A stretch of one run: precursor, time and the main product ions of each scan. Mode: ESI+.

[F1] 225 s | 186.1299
163.114:999 127.094:853 186.127:620 164.108:188 117.079:153 161.972:140 158.113:128 145.105:76 163.159:33 170.113:33

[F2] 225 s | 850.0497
808.012:999 850.039:566 808.952:198 176.005:190 252.170:183 226.104:174 227.109:172 401.133:172 675.962:172 83.019:161 463.909:149 523.953:149 789.036:144 415.748:138 597.818:138 834.683:138 228.122:136 601.130:129 468.001:123 809.007:123 587.357:108 809.084:108 355.070:105 767.836:101 548.055:95 558.800:95 561.960:93 817.776:90

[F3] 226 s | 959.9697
959.968:999 957.982:351 570.970:304 916.868:292 874.999:288 632.772:284 957.882:257 854.009:245 957.950:237 797.664:233 668.563:221 751.229:201 921.954:190 872.530:186 535.159:174 546.133:174 583.251:174 860.775:166 859.433:162 599.941:154 234.029:146 876.085:146 541.867:138 587.989:138 769.713:103 848.817:103 677.981:91 909.928:43

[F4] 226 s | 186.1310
163.114:999 186.130:863 145.107:484 181.129:95 127.093:81 143.043:78 114.974:77 180.031:77 93.036:72 164.116:72 161.032:68 181.009:67 146.124:62 182.126:57 143.084:54 83.085:46 143.961:42 164.095:42 169.101:39 96.994:27 117.101:23

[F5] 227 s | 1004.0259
943.998:999 335.896:163 485.159:146 401.205:143 155.070:136 228.120:132 958.010:124 576.745:107 399.199:103 633.043:100 490.912:95 799.669:91 948.791:88 811.029:83 587.360:81 797.036:81 946.005:77 558.204:76 565.955:74 899.148:74 533.847:70 761.121:70 820.744:69 953.930:67 985.023:65 760.997:62 545.351:50 696.989:38

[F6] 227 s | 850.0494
807.998:999 357.041:278 850.049:278 177.981:272 462.783:272 143.058:251 780.755:243 228.113:219 809.055:219 284.026:216 451.952:206 414.858:203 809.379:198 774.989:190 300.156:182 813.149:179 592.682:176 559.041:174 741.687:166 809.152:147 735.934:144 697.832:142 809.993:125 256.965:123 675.948:123 675.987:123 541.010:120 808.983:120

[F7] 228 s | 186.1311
163.115:999 186.131:846 145.104:771 181.126:446 127.095:195 115.054:153 146.107:119 83.088:109 165.019:97 128.099:90 145.970:71 158.964:59 146.087:50 162.011:36 164.143:22

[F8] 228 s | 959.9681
959.974:999 219.125:296 957.991:293 698.828:271 585.953:257 744.402:253 466.032:250 922.029:243 855.823:239 413.276:235 125.033:221 779.998:221 791.067:218 591.927:210 884.037:210 495.781:203 577.871:185 361.911:182 774.870:139 474.124:136 876.767:121 845.209:111 618.889:86 717.708:71 458.302:43

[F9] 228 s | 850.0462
808.002:999 850.046:416 236.958:303 569.364:265 299.923:205 552.780:205 693.984:201 269.937:194 802.006:184 243.941:179 209.094:177 506.472:175 394.879:165 812.846:141 581.962:139 451.948:136 811.976:131 613.060:127 330.097:124 809.067:120 611.736:115 412.925:112 809.015:110 676.757:108 695.080:108 807.883:108 664.909:100 228.089:96

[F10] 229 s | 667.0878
622.029:999 623.030:130 223.921:104 558.018:101 413.963:93 323.012:87 426.962:84 648.253:84 353.946:83 431.103:74 477.000:74 441.027:71 481.140:71 290.925:70 495.102:66 333.080:64 380.141:64 540.060:62 605.886:61 440.995:59 493.797:58 474.870:54 368.719:51 542.761:49 623.295:33 623.898:28 457.981:23 623.478:22

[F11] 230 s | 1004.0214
944.005:999 143.051:236 945.001:225 862.999:201 642.987:199 814.858:196 321.233:191 900.115:164 387.188:154 945.990:154 911.239:143 790.430:140 373.163:138 690.373:138 905.994:132 686.033:127 479.740:125 777.794:119 472.941:117 943.884:117 985.017:114 434.818:109 836.648:106 863.760:106 906.985:95 478.784:90 587.212:80 530.900:53

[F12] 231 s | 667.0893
622.029:999 623.041:231 461.794:148 527.604:135 482.159:121 247.936:112 559.008:108 397.019:99 577.116:90 477.991:86 540.015:84 624.047:83 168.003:81 455.992:80 576.708:80 541.035:76 562.723:76 543.118:72 393.960:70 434.995:70 473.078:70 312.782:67 554.853:64 350.981:62 551.445:60 457.991:59 477.236:44 530.954:42

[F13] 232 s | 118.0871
118.088:999 117.099:150

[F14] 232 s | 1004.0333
943.994:999 369.121:141 228.117:134 627.018:129 892.886:123 529.751:113 944.979:112 809.966:106 256.126:101 557.354:98 944.820:97 371.020:81 753.010:81 549.955:78 815.366:76 923.917:76 935.643:76 812.645:74 708.839:73 843.579:71 452.212:69 863.155:55 953.893:43 279.125:32 898.754:31

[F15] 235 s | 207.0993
177.087:999 207.100:137 178.089:133 95.051:120 177.062:109 178.074:104 177.122:59 179.138:29

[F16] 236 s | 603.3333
315.179:999 177.087:750 345.182:621 165.091:577 509.279:524 342.849:453 283.166:422 337.161:417 271.156:386 316.172:360 359.211:360 270.992:346 468.749:333 304.984:329 229.005:320 235.993:306 301.157:306 229.042:289 207.101:284 324.782:275 413.209:266 414.207:258 523.123:258 571.371:253 571.294:249 559.130:240 533.073:235 239.128:231

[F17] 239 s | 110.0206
110.021:999 99.010:557 87.004:548 86.984:160 87.073:128

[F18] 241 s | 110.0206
89.008:999 110.019:934 87.005:833 96.021:222

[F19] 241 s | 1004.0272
943.993:999 944.988:151 195.079:118 253.053:102 471.007:94 237.155:93 473.857:88 724.797:85 400.154:83 447.018:78 481.911:78 780.089:74 956.823:74 410.006:71 562.888:71 966.843:71 985.026:69 574.073:63 840.796:63 629.858:62 195.142:53 907.391:50 474.512:45 371.783:44 952.969:44 497.130:39 857.620:21

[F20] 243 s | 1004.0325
943.997:999 83.020:295 443.216:259 894.215:148 532.903:136 961.821:132 516.927:130 642.604:129 587.149:125 406.029:121 291.152:118 502.181:105 443.145:98 778.697:98 928.051:96 308.262:94 801.912:94 945.029:94 983.797:90 944.074:80 484.329:78 491.855:76 890.807:76 944.980:76 603.041:74 279.146:67 944.196:67 855.976:65

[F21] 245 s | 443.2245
443.226:999 207.097:106 239.068:77 177.089:75 295.187:75 413.206:66 193.084:57 117.087:56 400.178:56 226.001:51 381.191:48 325.980:43 339.974:43 414.214:41 315.043:40 271.310:22

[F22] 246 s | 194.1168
194.116:999 170.980:159

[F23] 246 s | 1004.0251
943.989:999 944.994:702 632.461:202 597.745:186 545.076:180 228.114:156 857.027:154 922.012:152 502.990:140 661.111:136 761.536:133 611.163:131 634.668:131 443.233:125 945.986:119 955.323:113 385.145:111 722.045:111 536.895:109 369.220:107 538.201:107 898.008:107 480.858:105 209.113:103 942.128:103 986.998:95 495.030:91 691.131:87

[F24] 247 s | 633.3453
177.086:999 283.154:510 207.095:500 253.141:422 228.120:390 301.159:383 315.183:373 551.465:324 208.111:313 315.229:313 277.049:306 335.259:285 491.887:274 272.037:271 269.135:257 239.121:243 422.981:243 582.108:236 566.908:232 356.065:218 507.247:215 592.938:208 615.324:208 538.956:204 586.308:200 605.689:190 374.359:179 299.108:172

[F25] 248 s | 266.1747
266.172:999 113.062:241 249.153:192 182.909:162 208.094:151 247.250:137 106.004:109 228.141:39

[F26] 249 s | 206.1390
206.141:999 184.971:607 164.981:215 159.009:208 180.994:196 188.125:196 165.120:150 201.164:120 152.103:92

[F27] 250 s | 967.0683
922.010:999 923.013:211 789.994:140 924.003:32 279.189:27 677.969:27 746.719:25 565.956:24 277.916:22 284.780:21 733.684:21 339.281:20 922.596:20 319.928:20

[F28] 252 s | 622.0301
622.031:999 540.005:167 267.941:64 289.938:56 333.947:56 268.927:49 225.928:48 478.022:46 226.913:45 265.960:45 393.971:42 290.933:40 124.013:38 207.102:38 417.110:37 252.925:36 413.967:36 167.939:35 358.936:32 246.918:32 541.011:30 340.103:30 558.016:30 312.925:29 353.953:28 311.956:28 289.903:27 603.022:26

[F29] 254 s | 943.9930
943.994:999 863.663:303 336.059:259 609.285:253 388.234:241 634.159:220 574.132:193 443.246:175 534.977:161 457.797:155 536.167:131 586.855:119 809.895:119 443.716:95 861.274:74 740.796:54 817.481:45

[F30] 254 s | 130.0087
130.008:999 86.019:243 113.059:218 84.089:175 118.937:142 106.913:111

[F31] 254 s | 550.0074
526.996:999 115.957:466 195.002:333 313.890:259 236.961:253 528.003:231 548.478:231 538.005:228 445.131:216 268.016:204 408.137:204 527.516:204 515.198:197 419.981:194 482.257:194 133.968:188 432.998:166 509.114:166 511.003:136 430.092:123 290.772:99 472.245:49

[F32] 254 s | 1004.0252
943.987:999 985.003:270 944.260:239 906.003:236 466.049:209 518.034:207 944.994:193 554.947:191 986.028:191 945.795:164 568.269:159 688.921:159 914.753:156 687.181:146 539.951:143 472.297:140 432.057:135 490.857:132 211.130:130 899.779:130 439.007:122 917.776:109 704.065:106 546.947:95 968.569:85 562.668:72 253.871:48 726.671:45

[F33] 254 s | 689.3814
657.343:999 207.094:736 625.333:597 597.316:574 283.150:536 658.357:415 177.086:362 611.312:316 612.314:314 593.314:301 551.717:271 561.299:248 509.454:245 623.180:238 522.279:233 237.115:228 593.353:225 355.195:223 672.229:220 315.176:207 487.045:205 369.168:200 550.276:200 595.294:197 239.126:195 606.899:192 517.356:187 182.042:185

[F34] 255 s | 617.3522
585.320:999 283.147:821 207.098:736 177.089:630 195.100:523 586.313:330 359.203:284 165.085:276 271.151:207 284.152:188 285.157:99 208.104:96 241.141:86 587.301:86 378.217:81 360.208:74 196.105:74 195.147:73 521.276:71 328.145:67 575.098:61 370.020:59 178.094:58 404.203:58 289.157:56 487.030:55 290.172:54 347.214:53

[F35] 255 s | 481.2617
207.098:999 359.205:768 283.155:414 313.162:329 177.083:271 330.197:187 197.110:174 360.208:145 237.101:136 253.178:136 407.253:136 479.244:120 392.219:118 193.115:111 436.773:109 343.170:107 284.139:105 416.093:102 481.268:100 329.857:98 252.875:91 267.115:69 316.210:60 293.201:49 465.778:44 256.744:42 339.681:36 337.153:31

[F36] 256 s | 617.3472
585.320:999 195.097:521 283.152:499 177.086:258 207.099:250 315.176:221 359.205:192 165.089:174 586.329:149 239.125:146 360.196:120 271.153:95 272.141:91 284.151:87 371.212:74 271.199:68 470.226:68 307.187:65 536.340:64 377.216:61 587.325:61 327.207:60 526.140:56 389.004:55 163.076:54 196.099:52 449.108:52 225.964:50

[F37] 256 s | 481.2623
283.154:999 360.210:401 207.095:368 359.207:366 329.196:273 462.030:215 283.031:196 87.045:159 319.017:157 177.090:151 253.143:147 178.099:134 366.955:132 301.167:130 267.123:128 458.837:128 461.136:116 463.152:114 440.009:110 209.020:108 313.156:108 465.000:103 217.044:83 337.229:83 196.097:77 479.258:77

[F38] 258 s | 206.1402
206.140:999 188.127:84 165.037:70 166.962:59

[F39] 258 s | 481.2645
177.087:999 207.100:656 377.215:348 359.199:223 283.151:186 388.066:162 313.164:156 173.041:151 129.053:148 253.150:137 473.830:134 360.212:126 341.229:124 385.796:124 324.206:121 407.214:121 418.211:116 404.874:115 244.864:112 299.183:109 335.224:107 360.188:107 201.149:104 417.146:104 165.088:102 410.989:102 278.897:99 284.159:98

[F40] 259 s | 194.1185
194.120:999 154.970:173 125.965:150 135.044:140 107.927:93

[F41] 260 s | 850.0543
807.996:999 850.043:318 809.013:287 451.071:199 577.962:188 802.034:181 675.983:177 694.053:175 259.160:170 664.300:166 226.106:159 700.794:159 245.940:152 753.212:139 808.104:139 584.988:132 227.932:130 809.075:130 695.393:128 808.162:125 563.998:123 750.031:121 789.910:121 699.085:112 847.735:112 529.143:110 807.942:110 473.108:107

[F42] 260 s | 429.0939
429.094:999 167.014:357 131.061:108 244.064:85 409.084:84 198.039:61 344.210:61 367.080:58 393.046:51 350.044:50 143.090:50 313.141:49 226.055:48 168.016:46 253.136:45 281.135:45 211.052:45 158.001:44 262.073:44 427.178:44 277.140:42 409.151:41 228.112:40 101.071:40 409.675:39 403.154:37 245.065:35 327.877:35

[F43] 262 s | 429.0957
429.091:999 167.015:504 226.053:200 227.047:118 244.056:117 209.038:114 293.100:113 395.237:113 131.057:96 193.100:90 192.917:87 357.176:84 207.100:83 228.121:79 257.023:77 139.016:75 368.084:75 374.998:73 162.998:59 409.093:52 387.080:48 254.729:42 353.922:37 200.029:27

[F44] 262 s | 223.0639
223.065:999 141.955:545 163.041:357 192.008:226 149.021:221 207.049:216 182.986:203 200.976:179 191.002:151 202.866:144 197.088:47

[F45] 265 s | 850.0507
808.005:999 850.059:572 809.013:334 644.023:224 677.004:218 185.077:213 394.922:200 635.971:200 388.002:198 389.015:196 671.039:191 614.024:185 655.975:172 305.179:154 360.924:147 419.993:132 250.903:130 453.916:130 726.721:130 664.810:128 431.084:125 728.905:123 565.798:110 388.987:108 805.168:108 704.836:101 607.049:99 821.851:99

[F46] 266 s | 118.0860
118.084:999 118.123:144

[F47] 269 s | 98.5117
98.512:999 88.023:310 88.513:49

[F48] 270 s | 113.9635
113.965:999 100.946:409 95.046:195

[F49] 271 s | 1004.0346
943.989:999 944.965:258 86.059:218 777.624:186 336.007:177 132.984:171 229.097:168 748.165:159 448.089:128 636.069:123 757.616:123 945.020:123 852.613:121 896.906:115 118.076:112 959.937:110 829.696:108 949.926:103 353.053:101 253.105:97 788.758:94 710.971:83 945.985:79 532.851:76 668.995:61 894.689:45

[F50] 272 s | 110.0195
110.020:999 87.006:499 99.015:272 96.010:222 99.103:42

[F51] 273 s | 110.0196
98.014:999 87.004:800 90.903:503 99.013:503 77.997:312 91.034:120

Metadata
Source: Homo sapiens
MS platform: maXis
Sample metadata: clinical group: severe dental caries; dentition stage: Mixed; extract: methanol-water (4:1); material: saliva; method: C18 reverse phase, ESI positive, maXis
Study: Children Saliva
